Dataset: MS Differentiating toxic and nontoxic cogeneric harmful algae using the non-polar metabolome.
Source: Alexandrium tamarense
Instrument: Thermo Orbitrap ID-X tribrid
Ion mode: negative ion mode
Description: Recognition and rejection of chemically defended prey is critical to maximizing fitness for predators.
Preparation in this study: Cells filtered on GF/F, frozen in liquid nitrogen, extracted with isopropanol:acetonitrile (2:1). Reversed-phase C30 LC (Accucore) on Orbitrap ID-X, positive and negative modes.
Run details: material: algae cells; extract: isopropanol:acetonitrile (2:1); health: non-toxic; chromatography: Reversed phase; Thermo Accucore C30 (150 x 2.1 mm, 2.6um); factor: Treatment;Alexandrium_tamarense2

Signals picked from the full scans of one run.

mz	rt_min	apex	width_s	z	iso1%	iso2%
411.384	3.19	1.8e5	4	-	-	-
981.580	3.20	5.9e5	3	1	59	24
1003.564	3.20	4.4e5	2	1	63	-
807.483	3.20	3.7e5	3	1	55	24
600.430	3.20	3.5e5	4	-	-	-
1143.633	3.20	2.9e5	4	1	64	20
811.464	3.20	2.2e5	3	-	-	-
931.488	3.20	2.1e5	2	-	-	-
1591.028	3.20	2.0e5	3	-	-	-
877.216	3.20	2.0e5	3	1	82	56
656.466	3.20	1.2e5	5	-	-	-
995.696	3.20	1.1e5	3	-	-	-
885.499	3.21	6.0e5	3	1	59	20
1635.064	3.21	3.9e5	2	1	76	37
479.411	3.21	2.8e5	6	1	39	-
766.483	3.22	1.7e5	3	1	67	-
997.594	3.22	1.6e5	4	1	57	-
459.327	3.23	5.3e5	5	1	30	-
1689.109	3.23	3.6e5	3	1	119	82
1915.199	3.23	3.0e5	4	1	107	86
1065.271	3.23	2.1e5	3	-	-	-
856.564	3.23	1.6e5	5	1	45	24
837.516	3.24	6.8e5	4	1	47	-
931.688	3.24	4.0e5	4	1	64	-
505.333	3.24	2.4e5	4	1	31	-
772.558	3.24	1.6e5	4	1	66	-
828.548	3.24	1.6e5	4	1	41	-
984.583	3.25	5.8e5	4	1	56	23
931.564	3.25	3.2e5	4	1	57	-
731.558	3.25	3.0e5	4	1	39	-
788.486	3.25	2.6e5	4	-	-	-
740.532	3.25	1.3e5	7	-	-	-
906.567	3.26	2.7e5	4	1	82	37
877.493	3.26	1.4e5	4	1	57	-
751.467	3.26	1.4e5	6	-	-	-
1688.162	3.27	6.8e5	3	1	116	66
791.487	3.27	6.4e5	6	1	52	15
818.496	3.27	3.0e5	3	1	47	-
1739.126	3.27	2.1e5	2	1	90	54
581.397	3.27	1.5e5	6	-	-	-
